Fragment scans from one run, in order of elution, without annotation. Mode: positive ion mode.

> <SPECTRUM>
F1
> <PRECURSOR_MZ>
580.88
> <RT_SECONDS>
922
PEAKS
418.3452 | 23
451.3307 | 14
467.0020 | 25
468.2396 | 15
495.2274 | 16
503.1020 | 24
507.2171 | 14
516.2103 | 100
520.9631 | 47
521.8572 | 18
527.5876 | 15
544.3868 | 23
546.4895 | 18
549.2328 | 20
552.5309 | 21
558.7883 | 18
562.2788 | 42
563.2955 | 52
564.0492 | 23
566.6396 | 26
570.9843 | 16
572.7847 | 16

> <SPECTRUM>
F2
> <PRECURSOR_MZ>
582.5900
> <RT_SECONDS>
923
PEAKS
287.1967 | 7
326.1775 | 8
343.2580 | 13
500.2105 | 8
509.4536 | 12
510.3796 | 20
511.5021 | 8
517.1902 | 66
517.9424 | 36
522.1943 | 24
523.8306 | 11
538.3131 | 8
549.8961 | 10
552.1896 | 10
553.3266 | 100
554.0790 | 14
555.5021 | 8
559.8705 | 10
564.2987 | 16
565.2504 | 24
566.3783 | 9
573.7543 | 11

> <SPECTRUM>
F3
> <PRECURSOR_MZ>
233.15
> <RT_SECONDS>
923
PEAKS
117.0912 | 5
121.1241 | 20
130.8285 | 3
135.0367 | 6
137.0279 | 6
145.1083 | 3
155.0513 | 8
164.8394 | 5
171.2056 | 19
174.1109 | 8
177.1363 | 8
187.1998 | 60
191.1629 | 25
197.1675 | 11
199.1964 | 2
205.0143 | 44
206.0796 | 2
209.9501 | 3
215.1465 | 100
217.1985 | 26
217.9206 | 5

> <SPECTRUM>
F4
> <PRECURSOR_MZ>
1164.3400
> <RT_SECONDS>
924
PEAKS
497.1493 | 7
539.2999 | 3
668.2051 | 2
681.1826 | 2
783.0930 | 2
801.2302 | 15
853.9304 | 3
855.1699 | 8
858.2495 | 16
871.3186 | 2
872.3704 | 7
873.3657 | 5
1032.7203 | 3
1033.5691 | 14
1034.5238 | 59
1035.3650 | 100
1048.1896 | 2
1049.3422 | 17
1145.3395 | 3

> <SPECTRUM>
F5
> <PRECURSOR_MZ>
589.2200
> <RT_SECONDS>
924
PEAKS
244.2838 | 27
421.4792 | 18
427.3316 | 16
444.2829 | 18
456.2009 | 30
457.8057 | 28
483.4861 | 33
508.9981 | 21
514.9794 | 18
517.5734 | 28
523.9620 | 58
529.2954 | 24
530.7634 | 19
534.2374 | 24
544.4075 | 19
553.3156 | 69
556.0277 | 100
556.8469 | 19
561.6216 | 16
570.2908 | 65
571.3298 | 64
579.5128 | 38

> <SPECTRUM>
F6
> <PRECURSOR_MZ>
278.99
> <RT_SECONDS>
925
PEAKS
135.0671 | 8
149.0695 | 19
169.0979 | 9
171.1749 | 19
187.0362 | 10
193.1768 | 34
195.2237 | 12
203.9906 | 32
204.8278 | 100
206.8504 | 10
208.9948 | 10
221.2743 | 11
233.2169 | 7
236.2713 | 19
237.2369 | 12
243.2933 | 20
247.2531 | 12
250.2529 | 19
251.1727 | 25
255.9905 | 9
261.0071 | 48
264.1113 | 20

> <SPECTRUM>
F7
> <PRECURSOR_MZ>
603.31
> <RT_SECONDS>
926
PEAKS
414.3925 | 19
485.4860 | 29
529.1037 | 12
530.1021 | 75
537.5432 | 38
538.2050 | 100
538.9375 | 36
541.3903 | 13
549.5382 | 14
558.5891 | 20
559.3722 | 24
560.6000 | 13
569.9753 | 26
570.9565 | 15
571.8470 | 12
574.5538 | 21
583.9804 | 21
584.7935 | 13
586.3404 | 18
589.6069 | 13
593.1415 | 33
593.9897 | 22

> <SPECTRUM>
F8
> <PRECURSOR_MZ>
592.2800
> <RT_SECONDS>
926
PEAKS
446.9646 | 9
505.3342 | 2
513.4420 | 6
518.4979 | 3
527.1857 | 83
527.8109 | 100
528.4583 | 26
529.4532 | 3
534.3926 | 4

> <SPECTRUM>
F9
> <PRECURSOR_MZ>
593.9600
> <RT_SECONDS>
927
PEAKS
355.2552 | 3
440.9881 | 5
448.3217 | 3
497.3640 | 5
513.3781 | 2
514.3345 | 3
515.4777 | 17
516.4307 | 3
528.1453 | 75
529.1360 | 100
529.7937 | 34
530.5841 | 10
531.5538 | 2
535.3956 | 2
536.3470 | 4
549.4023 | 2
558.5010 | 2
561.0787 | 3
575.1171 | 6
584.0560 | 5

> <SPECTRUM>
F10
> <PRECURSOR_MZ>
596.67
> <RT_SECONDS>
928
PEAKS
429.1268 | 10
435.3329 | 9
451.3418 | 13
509.4819 | 10
522.1021 | 11
523.3951 | 63
524.3182 | 18
530.1030 | 13
531.1218 | 71
531.7531 | 100
542.0082 | 16
553.5307 | 16
560.0406 | 8
561.3199 | 10
564.0591 | 8
565.2440 | 9
567.3036 | 20
573.8420 | 13
578.2172 | 21
578.9993 | 8
586.9738 | 55
588.0266 | 14

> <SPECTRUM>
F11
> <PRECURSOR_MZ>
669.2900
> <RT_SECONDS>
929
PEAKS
244.2672 | 7
396.7692 | 5
524.8922 | 6
582.5889 | 4
583.4550 | 5
604.6418 | 5
611.1632 | 4
619.4462 | 4
625.4919 | 6
631.4584 | 5
632.5314 | 4
636.8600 | 7
637.4753 | 65
638.3303 | 11
646.5598 | 100
647.3058 | 23
648.0807 | 5
651.2012 | 25
651.9343 | 5
653.6913 | 5
654.6083 | 8
659.5411 | 9

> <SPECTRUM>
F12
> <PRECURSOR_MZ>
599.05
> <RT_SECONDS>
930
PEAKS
453.8600 | 9
520.5223 | 4
534.3907 | 100
535.6184 | 4
541.4365 | 10

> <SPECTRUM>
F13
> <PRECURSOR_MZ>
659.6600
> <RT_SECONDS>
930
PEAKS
225.8693 | 9
269.2243 | 39
287.2514 | 12
373.2833 | 23
398.8648 | 14
417.0444 | 11
465.1767 | 11
555.2283 | 9
572.1829 | 40
573.3269 | 17
580.0590 | 13
595.2111 | 13
599.3398 | 16
600.4399 | 18
603.5360 | 10
613.3164 | 15
615.2660 | 71
616.2961 | 11
623.5662 | 10
641.2035 | 100
642.3409 | 21
650.7841 | 9

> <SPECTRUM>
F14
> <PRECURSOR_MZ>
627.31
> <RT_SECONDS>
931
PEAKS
456.3914 | 3
461.9004 | 2
529.4707 | 11
553.3455 | 30
554.3328 | 29
560.6154 | 3
562.8575 | 2
567.2734 | 10
581.3309 | 31
583.2856 | 100
584.4891 | 11
595.1361 | 4
608.7526 | 5
609.4120 | 12
610.4973 | 3

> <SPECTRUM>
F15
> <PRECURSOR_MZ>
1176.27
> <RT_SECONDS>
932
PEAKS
796.3384 | 2
813.3414 | 2
814.4218 | 3
866.2896 | 8
867.3145 | 22
881.4485 | 3
884.3156 | 8
885.3206 | 18
899.2817 | 3
1028.4043 | 4
1029.4720 | 3
1045.5210 | 21
1046.3949 | 100
1059.7401 | 4
1060.4448 | 10
1157.5393 | 6

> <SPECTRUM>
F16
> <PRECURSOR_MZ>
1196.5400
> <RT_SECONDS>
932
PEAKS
527.5430 | 6
565.4015 | 7
624.4003 | 4
642.3757 | 7
692.3407 | 21
693.3267 | 4
739.3774 | 4
835.4008 | 3
878.4397 | 8
879.4503 | 13
880.4991 | 5
951.4688 | 7
967.5265 | 6
1025.5355 | 3
1037.5201 | 6
1069.5198 | 100
1070.5397 | 49
1081.5227 | 3
1152.5494 | 42
1153.5330 | 19
1178.5564 | 24
1179.5614 | 14

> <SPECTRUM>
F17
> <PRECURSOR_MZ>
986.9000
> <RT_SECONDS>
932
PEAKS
412.2620 | 23
536.2152 | 25
577.7780 | 25
640.3464 | 15
643.9125 | 20
704.4564 | 34
760.9768 | 27
798.1516 | 15
800.4014 | 21
806.3895 | 14
824.9541 | 28
827.2765 | 18
842.1333 | 15
845.4789 | 15
873.1417 | 18
924.4868 | 21
928.3029 | 37
949.4242 | 46
955.6143 | 47
968.4209 | 60
969.7996 | 27
971.5558 | 100

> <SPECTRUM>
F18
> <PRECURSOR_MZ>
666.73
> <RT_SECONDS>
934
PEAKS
423.0066 | 13
447.5309 | 10
511.2009 | 11
516.6516 | 10
520.2543 | 13
533.4835 | 17
575.0333 | 9
601.9718 | 17
604.1644 | 20
606.2530 | 10
620.3480 | 11
621.9218 | 27
622.6519 | 13
626.4489 | 13
631.6083 | 18
634.0359 | 12
634.9099 | 18
644.5743 | 56
645.4211 | 100
647.2455 | 12
648.2535 | 46
649.1174 | 12

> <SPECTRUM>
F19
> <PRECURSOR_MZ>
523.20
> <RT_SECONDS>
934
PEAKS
180.2169 | 13
251.2164 | 9
389.2113 | 4
398.2906 | 16
407.1485 | 4
424.6767 | 21
441.2859 | 2
442.5101 | 6
487.9724 | 3
501.1945 | 9
504.1899 | 6
505.1820 | 2
505.7873 | 4
509.2534 | 10
514.2765 | 100
515.4664 | 3

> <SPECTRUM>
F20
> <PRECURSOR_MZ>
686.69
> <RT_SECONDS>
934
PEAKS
244.1327 | 6
533.4103 | 12
540.2651 | 20
541.5237 | 7
605.6806 | 41
606.5603 | 6
612.2057 | 5
613.2985 | 10
614.0165 | 8
614.6667 | 9
621.2030 | 11
622.1145 | 23
635.0225 | 6
643.4402 | 11
655.6398 | 100
663.8493 | 21
664.4890 | 22
665.0922 | 19
668.4215 | 6
669.4125 | 12
676.6552 | 12
677.6857 | 32

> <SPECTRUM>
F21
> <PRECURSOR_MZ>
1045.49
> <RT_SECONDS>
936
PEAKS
507.3815 | 11
525.3342 | 19
526.4200 | 10
527.4404 | 11
541.3967 | 23
542.4695 | 12
555.1100 | 16
588.4055 | 10
605.3610 | 19
675.5426 | 7
777.2241 | 19
778.2084 | 7
795.3804 | 30
848.3007 | 36
849.4174 | 10
866.2866 | 57
884.3541 | 8
1001.4491 | 15
1009.2157 | 12
1026.6772 | 39
1027.5885 | 96
1028.5337 | 100

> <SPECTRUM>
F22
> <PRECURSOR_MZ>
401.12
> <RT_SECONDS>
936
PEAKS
235.9841 | 6
255.2170 | 6
256.2297 | 6
265.0896 | 11
272.1762 | 15
274.7821 | 8
291.8320 | 7
307.7275 | 8
313.3091 | 8
314.0427 | 9
320.7791 | 10
322.7340 | 5
329.9163 | 36
341.1415 | 100
343.3482 | 12
379.7552 | 90
383.1838 | 34
385.7734 | 65
387.4537 | 5
388.2923 | 12
394.2762 | 98
394.9812 | 7

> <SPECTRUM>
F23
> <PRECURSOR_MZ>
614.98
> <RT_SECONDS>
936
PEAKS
362.1726 | 2
469.8560 | 8
496.4878 | 5
528.6218 | 2
536.2360 | 4
540.8618 | 6
541.5991 | 28
542.5356 | 11
550.1171 | 100
550.7853 | 30
551.4181 | 3
555.2284 | 2
570.4547 | 3
579.5148 | 3
583.5891 | 5
584.2850 | 2
587.1745 | 7
592.1957 | 6
592.8824 | 10
605.0338 | 8
605.7074 | 7
606.3293 | 3

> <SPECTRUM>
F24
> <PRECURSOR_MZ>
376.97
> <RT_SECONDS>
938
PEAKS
177.1698 | 11
211.0092 | 20
213.2122 | 50
223.2049 | 7
239.2017 | 21
253.0408 | 9
257.2158 | 100
271.1241 | 11
272.1716 | 7
281.3099 | 10
299.0614 | 86
306.3041 | 6
317.1379 | 49
329.7131 | 21
331.2403 | 6
341.1057 | 9
354.7890 | 9
358.4193 | 36
359.2527 | 79
362.2156 | 16
368.3123 | 7
370.4521 | 7

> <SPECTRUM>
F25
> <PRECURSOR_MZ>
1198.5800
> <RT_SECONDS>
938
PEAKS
565.4029 | 8
566.3255 | 5
643.3967 | 6
692.3644 | 20
693.2947 | 24
694.3646 | 6
879.4589 | 15
880.4843 | 17
952.6012 | 8
968.4832 | 9
1026.7123 | 5
1038.4631 | 10
1069.9465 | 51
1070.6251 | 100
1071.5397 | 43
1072.5193 | 12
1152.8605 | 7
1153.5790 | 72
1154.5586 | 21
1155.6487 | 7
1179.5934 | 37
1180.5411 | 17

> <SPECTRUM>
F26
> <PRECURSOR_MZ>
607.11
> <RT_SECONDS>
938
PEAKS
441.2947 | 3
461.3607 | 4
481.1449 | 3
499.1300 | 38
500.1497 | 4
527.6480 | 7
533.4587 | 14
534.3672 | 7
542.0331 | 100
543.1270 | 38
544.0088 | 7
545.4470 | 6
546.2712 | 9
547.1359 | 5
567.2697 | 7
576.0067 | 22
585.0767 | 70
587.2526 | 4
588.4609 | 9
589.3762 | 5
597.7004 | 47
598.3173 | 37

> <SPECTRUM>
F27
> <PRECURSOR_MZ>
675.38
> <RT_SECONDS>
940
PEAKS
244.1674 | 10
553.5801 | 7
601.3851 | 3
602.3495 | 3
610.1783 | 2
629.2559 | 5
630.5780 | 4
631.3586 | 14
632.4720 | 6
643.0750 | 3
644.3744 | 44
652.5166 | 41
653.3728 | 100
656.0806 | 2
657.2501 | 5

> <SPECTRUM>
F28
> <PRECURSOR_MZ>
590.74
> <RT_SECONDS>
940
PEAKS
244.1648 | 21
279.9609 | 17
328.6702 | 17
436.2002 | 23
439.3417 | 18
470.8886 | 14
476.1291 | 13
492.9684 | 20
509.2602 | 43
512.3243 | 16
525.7993 | 91
526.7979 | 33
530.6294 | 22
531.3623 | 22
547.1669 | 28
552.5187 | 23
553.7639 | 26
554.4547 | 17
556.3603 | 23
562.9446 | 40
572.3970 | 100
581.1998 | 41

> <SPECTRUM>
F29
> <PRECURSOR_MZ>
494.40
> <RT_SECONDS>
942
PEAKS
200.9233 | 34
237.2373 | 64
296.0218 | 27
335.2769 | 38
337.3644 | 58
356.1087 | 30
370.2005 | 38
384.9612 | 56
390.2520 | 42
413.3567 | 95
422.3815 | 96
434.1263 | 91
435.3372 | 35
448.1709 | 46
449.2330 | 34
458.5065 | 29
459.3428 | 32
461.9857 | 28
466.2123 | 63
475.9899 | 100
479.2351 | 48
479.9471 | 82

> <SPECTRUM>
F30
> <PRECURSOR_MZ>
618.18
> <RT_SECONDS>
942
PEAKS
219.1461 | 10
317.3843 | 37
391.2993 | 10
409.1417 | 10
489.1168 | 87
491.1323 | 9
529.0581 | 100
529.9590 | 9
539.1345 | 11
550.4380 | 10
557.2046 | 39
573.2411 | 22
579.5815 | 22
585.2633 | 12
586.7646 | 13
595.6169 | 26
599.3937 | 26
600.1777 | 23
600.8163 | 22
603.4149 | 15
608.3026 | 61
609.4043 | 22

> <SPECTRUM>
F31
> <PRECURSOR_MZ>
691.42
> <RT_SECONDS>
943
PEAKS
244.1679 | 11
462.2675 | 10
546.9042 | 7
565.4636 | 12
573.2680 | 8
609.2285 | 8
617.1251 | 11
626.1036 | 38
626.8298 | 14
629.6498 | 8
631.4341 | 10
647.0951 | 8
648.3413 | 17
649.3018 | 35
650.3054 | 10
659.2361 | 13
660.2717 | 61
661.1534 | 10
668.4530 | 13
669.3433 | 100
672.6561 | 13
673.4190 | 23

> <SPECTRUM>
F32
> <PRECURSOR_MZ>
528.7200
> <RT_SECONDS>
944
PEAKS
180.1034 | 17
297.9058 | 11
314.2338 | 11
366.3254 | 14
368.2825 | 20
370.7920 | 11
390.8499 | 12
442.3351 | 24
455.2056 | 20
456.0513 | 15
457.4067 | 18
468.4479 | 12
469.2660 | 29
485.9172 | 13
487.6948 | 11
500.4140 | 27
510.4141 | 100
511.3883 | 14
514.4198 | 17
518.8604 | 37
520.2129 | 15
525.3541 | 11

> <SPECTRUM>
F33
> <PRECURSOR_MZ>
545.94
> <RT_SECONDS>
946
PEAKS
244.2971 | 6
246.1256 | 20
250.2472 | 6
326.8275 | 11
334.8798 | 6
363.9307 | 11
427.3569 | 31
453.0785 | 7
455.3461 | 67
462.1982 | 7
468.2965 | 7
474.4561 | 7
502.3184 | 7
509.7708 | 9
513.3788 | 18
517.6315 | 11
521.2311 | 8
527.1678 | 19
528.2982 | 15
529.1555 | 6
536.2628 | 100
537.0678 | 77

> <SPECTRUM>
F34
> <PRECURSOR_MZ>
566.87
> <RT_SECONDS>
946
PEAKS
301.7071 | 12
341.0527 | 14
368.4022 | 8
376.4249 | 9
417.3473 | 9
425.3054 | 9
450.8882 | 17
464.4622 | 9
479.3919 | 7
491.7420 | 14
494.2734 | 9
505.4675 | 7
506.6908 | 15
507.4115 | 22
522.5226 | 8
524.3824 | 12
538.5026 | 9
545.4879 | 7
548.1998 | 19
549.1314 | 100
552.5508 | 10
557.4476 | 9

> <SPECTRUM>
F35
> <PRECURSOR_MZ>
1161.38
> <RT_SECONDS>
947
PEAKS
781.3513 | 2
782.4263 | 3
799.3334 | 4
835.3557 | 6
852.3429 | 16
853.3575 | 24
854.4263 | 3
870.2834 | 17
871.4099 | 12
1013.3888 | 14
1014.3866 | 31
1015.5302 | 6
1031.3835 | 100
1032.3789 | 69
1046.4852 | 4
1142.3820 | 6
1143.3676 | 7

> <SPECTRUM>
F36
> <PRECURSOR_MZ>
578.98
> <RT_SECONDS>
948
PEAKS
341.1825 | 4
353.2874 | 5
373.3209 | 7
375.2111 | 5
429.7565 | 7
436.4052 | 5
443.6819 | 4
460.8970 | 4
479.3964 | 4
499.1109 | 3
500.0448 | 10
513.1536 | 16
513.8628 | 100
515.1692 | 8
515.8900 | 3
533.4180 | 4
538.6652 | 3
547.5243 | 4
560.1506 | 11
561.1481 | 23
562.7903 | 4
569.8513 | 4

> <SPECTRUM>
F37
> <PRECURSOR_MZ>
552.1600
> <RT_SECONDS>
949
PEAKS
236.2262 | 98
325.1906 | 42
326.2137 | 11
340.2331 | 11
341.0962 | 19
359.1119 | 9
445.1118 | 8
452.1573 | 14
466.8637 | 13
476.5106 | 9
487.0265 | 10
491.4852 | 14
493.8704 | 12
521.8693 | 37
523.2261 | 59
524.4514 | 29
528.9993 | 11
529.9694 | 10
533.1122 | 81
534.2356 | 100
542.4662 | 23
543.5775 | 8

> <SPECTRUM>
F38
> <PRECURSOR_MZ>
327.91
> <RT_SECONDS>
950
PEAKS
143.9899 | 10
146.0618 | 10
183.1856 | 21
201.1174 | 13
217.0744 | 10
219.2090 | 23
225.2497 | 41
227.9693 | 12
229.1124 | 19
233.1216 | 22
251.0022 | 11
253.3098 | 100
255.2801 | 22
266.1301 | 9
273.1939 | 76
281.1121 | 12
291.0904 | 53
295.2628 | 10
309.2513 | 45
310.1780 | 15
320.3656 | 75
321.2074 | 12

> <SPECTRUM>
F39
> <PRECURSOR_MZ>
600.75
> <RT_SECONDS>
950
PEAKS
534.8427 | 24
535.4781 | 100
591.0300 | 3

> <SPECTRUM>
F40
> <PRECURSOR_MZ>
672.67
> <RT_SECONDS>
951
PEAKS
347.0803 | 10
365.2039 | 7
421.1959 | 5
511.3066 | 100
526.9139 | 3
540.6489 | 5
575.5720 | 2
591.5464 | 3
592.4346 | 3
599.7990 | 8
604.1177 | 2
607.3715 | 15
608.2935 | 10
609.2271 | 6
613.0962 | 3
627.5531 | 5
628.3565 | 5
629.1913 | 3
637.3062 | 3
654.4606 | 9
655.2585 | 8
663.0107 | 4

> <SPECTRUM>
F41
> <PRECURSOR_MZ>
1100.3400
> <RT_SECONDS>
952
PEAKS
489.1584 | 3
497.2868 | 8
604.3019 | 5
631.2653 | 2
749.3906 | 4
767.5054 | 9
810.2192 | 2
824.3752 | 19
967.6750 | 3
970.8622 | 8
971.4670 | 10
984.8656 | 15
985.4821 | 100
1081.4362 | 3
1082.2645 | 5

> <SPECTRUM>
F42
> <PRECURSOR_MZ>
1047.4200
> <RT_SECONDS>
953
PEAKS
491.4401 | 7
555.7396 | 4
556.3459 | 18
557.2744 | 5
606.2120 | 6
671.4254 | 5
778.2739 | 16
779.3555 | 13
795.7098 | 6
796.3340 | 33
797.3959 | 33
849.2816 | 37
850.3385 | 46
866.5975 | 5
867.3572 | 100
868.3008 | 98
885.3728 | 18
886.4738 | 8
1002.4631 | 9
1003.5870 | 6
1028.3346 | 48
1029.3346 | 53

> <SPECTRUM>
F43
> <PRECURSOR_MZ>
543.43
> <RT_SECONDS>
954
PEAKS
192.0026 | 7
255.2727 | 13
414.0937 | 8
421.7766 | 8
431.2284 | 6
443.4973 | 12
448.7258 | 7
462.2592 | 22
483.1934 | 57
484.8952 | 14
494.1847 | 12
499.2368 | 15
500.5863 | 12
513.4875 | 11
514.6702 | 8
515.3842 | 17
520.9698 | 6
524.4911 | 38
525.5118 | 100
526.5891 | 13
533.5963 | 13
534.7640 | 32

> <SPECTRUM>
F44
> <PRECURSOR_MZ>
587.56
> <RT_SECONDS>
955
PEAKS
246.0884 | 15
361.2586 | 19
443.3172 | 15
455.1313 | 17
470.4212 | 15
473.7315 | 62
474.3931 | 100
482.3369 | 13
487.4867 | 13
495.8809 | 16
511.2122 | 12
512.6859 | 15
514.9884 | 27
527.0043 | 13
542.4547 | 12
543.1921 | 49
555.5176 | 23
565.7438 | 14
568.4888 | 36
569.2877 | 28
570.1617 | 32
577.8719 | 17

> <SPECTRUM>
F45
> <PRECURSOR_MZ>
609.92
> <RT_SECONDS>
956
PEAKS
419.8262 | 18
483.0438 | 16
513.3018 | 15
522.9698 | 22
529.2744 | 53
530.4100 | 15
537.0219 | 36
544.8364 | 55
545.8042 | 29
546.6149 | 38
549.4191 | 34
557.4554 | 19
558.4121 | 19
565.8345 | 25
566.4479 | 20
573.8622 | 20
580.8221 | 17
582.1415 | 20
591.1694 | 17
591.9523 | 22
600.4724 | 100
601.1904 | 68

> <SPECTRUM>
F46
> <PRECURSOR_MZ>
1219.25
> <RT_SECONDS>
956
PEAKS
483.2535 | 7
505.3026 | 7
642.5590 | 4
697.1901 | 5
715.3518 | 7
809.4361 | 2
894.3080 | 9
895.4351 | 2
912.3442 | 7
929.1311 | 4
1072.6176 | 5
1073.4187 | 35
1074.6111 | 5
1076.6035 | 3
1089.3636 | 9
1090.4397 | 18
1092.4471 | 5
1174.8340 | 6
1175.4611 | 100
1200.4469 | 5
1201.4547 | 9

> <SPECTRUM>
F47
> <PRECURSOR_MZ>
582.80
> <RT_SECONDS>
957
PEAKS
254.9785 | 48
338.9277 | 46
415.0080 | 47
455.3451 | 48
466.7322 | 38
495.9002 | 51
497.5645 | 67
523.3389 | 83
528.2827 | 40
538.2292 | 70
540.3710 | 48
542.8040 | 74
551.7158 | 38
554.4927 | 50
555.1376 | 54
564.4224 | 44
565.2982 | 52
566.4016 | 92
567.2584 | 68
568.0714 | 100
572.6268 | 38
574.3824 | 48

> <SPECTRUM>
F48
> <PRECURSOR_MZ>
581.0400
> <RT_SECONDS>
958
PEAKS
313.1193 | 34
376.0530 | 15
384.2377 | 48
436.3970 | 15
441.0835 | 22
444.3780 | 12
465.1498 | 55
467.2649 | 43
468.3259 | 23
480.3391 | 52
509.7278 | 20
516.9908 | 16
521.1464 | 13
535.3417 | 13
549.1422 | 31
552.6514 | 13
554.1411 | 22
562.3415 | 45
563.5114 | 100
564.5274 | 21
571.0946 | 11
572.0092 | 23

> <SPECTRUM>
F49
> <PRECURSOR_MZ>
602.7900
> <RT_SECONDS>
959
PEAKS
305.9556 | 4
369.1150 | 2
377.0890 | 2
440.7299 | 3
512.0298 | 4
513.1166 | 3
523.3146 | 12
530.1102 | 17
530.7761 | 3
536.7004 | 20
537.3810 | 100
538.8446 | 4
542.1703 | 2
573.0934 | 4
584.1876 | 5
585.5582 | 2
592.7526 | 4
593.4004 | 9

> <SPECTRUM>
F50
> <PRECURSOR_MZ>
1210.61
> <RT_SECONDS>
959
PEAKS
527.3339 | 4
579.4239 | 4
642.3877 | 3
692.3237 | 7
706.3077 | 16
707.3701 | 5
879.4464 | 9
892.4297 | 8
893.4280 | 6
965.5715 | 6
966.6799 | 3
981.4351 | 5
1039.5452 | 4
1051.5089 | 6
1052.6376 | 4
1080.3611 | 5
1083.5081 | 100
1084.5419 | 45
1166.5693 | 41
1167.5386 | 21
1192.6067 | 19
1193.5756 | 13

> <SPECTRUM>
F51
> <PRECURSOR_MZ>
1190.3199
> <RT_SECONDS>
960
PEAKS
827.2976 | 2
828.3091 | 3
880.3040 | 15
881.3251 | 27
898.3357 | 14
899.3513 | 21
1042.4197 | 5
1043.3893 | 2
1059.5574 | 46
1060.4045 | 100
1171.4346 | 4
1172.3945 | 2

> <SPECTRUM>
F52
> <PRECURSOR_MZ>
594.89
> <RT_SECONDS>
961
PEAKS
440.8045 | 3
467.1551 | 2
485.3813 | 2
503.1866 | 3
515.3291 | 7
521.2960 | 19
522.3901 | 3
525.4058 | 4
529.1646 | 21
530.1861 | 100
531.0036 | 10
556.7694 | 2
558.7104 | 2
566.1757 | 2
575.9825 | 2
585.1478 | 9
586.3420 | 2

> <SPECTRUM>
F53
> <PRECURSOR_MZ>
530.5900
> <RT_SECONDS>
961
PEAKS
250.9911 | 4
405.2342 | 11
432.4170 | 6
440.6978 | 100
508.1421 | 7
508.8285 | 5
512.8636 | 4
516.2740 | 2
521.2177 | 47
521.8489 | 25

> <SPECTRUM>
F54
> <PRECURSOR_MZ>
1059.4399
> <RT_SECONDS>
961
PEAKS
523.2885 | 11
541.3344 | 39
569.2197 | 16
570.2686 | 11
605.1564 | 13
791.2735 | 14
792.3322 | 17
809.2522 | 35
810.3627 | 51
811.4545 | 13
832.3743 | 9
861.5968 | 13
862.3679 | 23
879.4445 | 36
880.4696 | 55
897.4656 | 10
898.2568 | 13
931.4642 | 26
1015.5261 | 11
1040.4130 | 31
1041.4047 | 100
1042.4226 | 98

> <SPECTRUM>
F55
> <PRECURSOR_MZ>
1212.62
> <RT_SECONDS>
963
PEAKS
579.4911 | 4
580.3796 | 5
706.3372 | 14
707.3785 | 18
879.6378 | 4
880.5028 | 9
892.6208 | 4
893.4916 | 5
921.4867 | 4
966.5292 | 5
982.5687 | 4
1040.5588 | 3
1052.5167 | 4
1083.5901 | 20
1084.5549 | 100
1085.5658 | 39
1086.6820 | 8
1167.5211 | 48
1168.6028 | 18
1169.6166 | 4
1193.5327 | 25
1194.5931 | 10

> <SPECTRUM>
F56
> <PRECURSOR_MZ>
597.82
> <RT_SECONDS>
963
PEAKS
312.7194 | 6
340.4055 | 6
379.2509 | 4
384.3161 | 6
387.2324 | 6
441.2268 | 8
465.5591 | 8
483.2939 | 65
499.6971 | 6
510.1550 | 8
510.8325 | 9
519.1504 | 9
529.4288 | 4
532.0706 | 12
533.1971 | 100
553.2750 | 5
562.5293 | 9
574.6493 | 12
575.7444 | 7
579.2582 | 13
580.3507 | 31
589.4764 | 4

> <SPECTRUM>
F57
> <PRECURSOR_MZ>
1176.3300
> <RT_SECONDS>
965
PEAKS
814.3751 | 4
849.4084 | 2
866.5709 | 9
867.3932 | 22
868.4728 | 9
884.2513 | 8
885.3114 | 17
1027.5061 | 4
1028.4377 | 19
1029.4138 | 15
1045.5548 | 39
1046.4062 | 100
1157.3058 | 6
1158.3851 | 2

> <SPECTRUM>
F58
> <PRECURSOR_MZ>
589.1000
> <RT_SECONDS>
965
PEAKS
232.9929 | 12
246.2627 | 13
392.2347 | 9
409.2901 | 17
427.0549 | 12
428.0287 | 6
455.1372 | 11
456.0641 | 31
457.2360 | 6
484.0589 | 5
499.2355 | 9
500.2877 | 9
518.3995 | 7
543.3358 | 9
544.2548 | 38
545.4778 | 7
552.1273 | 17
560.3041 | 22
561.2023 | 11
570.1826 | 100
571.3217 | 64
572.4727 | 12

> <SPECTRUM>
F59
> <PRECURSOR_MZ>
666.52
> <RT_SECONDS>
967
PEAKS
246.2019 | 100
252.1313 | 13
338.2556 | 24
393.8978 | 12
427.0706 | 23
448.4780 | 18
453.1169 | 15
455.1738 | 38
487.2437 | 11
552.4617 | 12
553.4093 | 12
564.5098 | 24
581.1074 | 11
597.0349 | 25
602.3395 | 21
605.1750 | 18
620.7909 | 13
622.1702 | 15
630.4864 | 12
645.3691 | 21
647.4073 | 29
648.3497 | 66

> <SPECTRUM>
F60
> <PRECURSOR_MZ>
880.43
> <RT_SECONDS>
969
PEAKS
312.2798 | 6
426.1390 | 2
427.1650 | 2
455.2437 | 8
527.2876 | 2
569.2563 | 23
587.3376 | 2
684.4139 | 3
708.2217 | 2
726.3950 | 8
773.3708 | 3
791.2983 | 24
792.4866 | 5
809.2820 | 100
834.2854 | 4
835.3108 | 3
836.3822 | 4
852.4174 | 4
862.3085 | 85
863.3929 | 46

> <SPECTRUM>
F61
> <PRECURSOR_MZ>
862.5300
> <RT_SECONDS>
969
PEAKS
246.1920 | 5
391.2480 | 6
408.0461 | 8
509.3706 | 7
527.3193 | 5
543.5422 | 5
569.1948 | 66
586.4955 | 9
599.9427 | 7
642.1156 | 5
706.4860 | 5
725.4183 | 11
738.4552 | 9
739.5919 | 15
773.4108 | 14
791.3074 | 100
817.5372 | 8
818.4926 | 10
834.3900 | 37
843.1245 | 14
844.3284 | 43
845.4264 | 23

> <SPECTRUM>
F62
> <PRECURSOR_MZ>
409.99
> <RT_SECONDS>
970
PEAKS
246.2867 | 5
250.2456 | 4
257.1512 | 4
271.1955 | 12
272.0293 | 29
272.8066 | 8
284.2750 | 10
298.7138 | 16
311.8255 | 20
320.0943 | 9
320.8228 | 19
321.9420 | 3
338.1641 | 7
363.1468 | 4
381.2240 | 4
389.2895 | 45
391.1095 | 9
392.0918 | 7
395.2477 | 33
397.8440 | 6
403.3403 | 6
403.9960 | 100

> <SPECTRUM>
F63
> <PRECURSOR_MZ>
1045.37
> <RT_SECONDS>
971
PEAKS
510.1893 | 4
555.2176 | 6
588.4900 | 4
777.3754 | 6
778.1827 | 5
795.2771 | 10
831.3718 | 11
847.8225 | 9
848.4507 | 15
849.1649 | 9
865.4133 | 16
866.2528 | 24
867.4424 | 4
883.3035 | 5
983.5396 | 8
1001.2646 | 10
1009.3102 | 5
1010.4567 | 20
1017.5529 | 5
1026.5184 | 21
1027.4446 | 100
1028.4182 | 51

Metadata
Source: Okeania lorea
Instrument: LTQ Advantage Max spectrometer
Study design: Cyanobacterial samples identified as Okeania lorea were analysed by LC-MS/MS for GNPS molecular networking.
Method: LTQ Advantage Max
Dataset: Cyanobacteria, Okeania lorea
Repository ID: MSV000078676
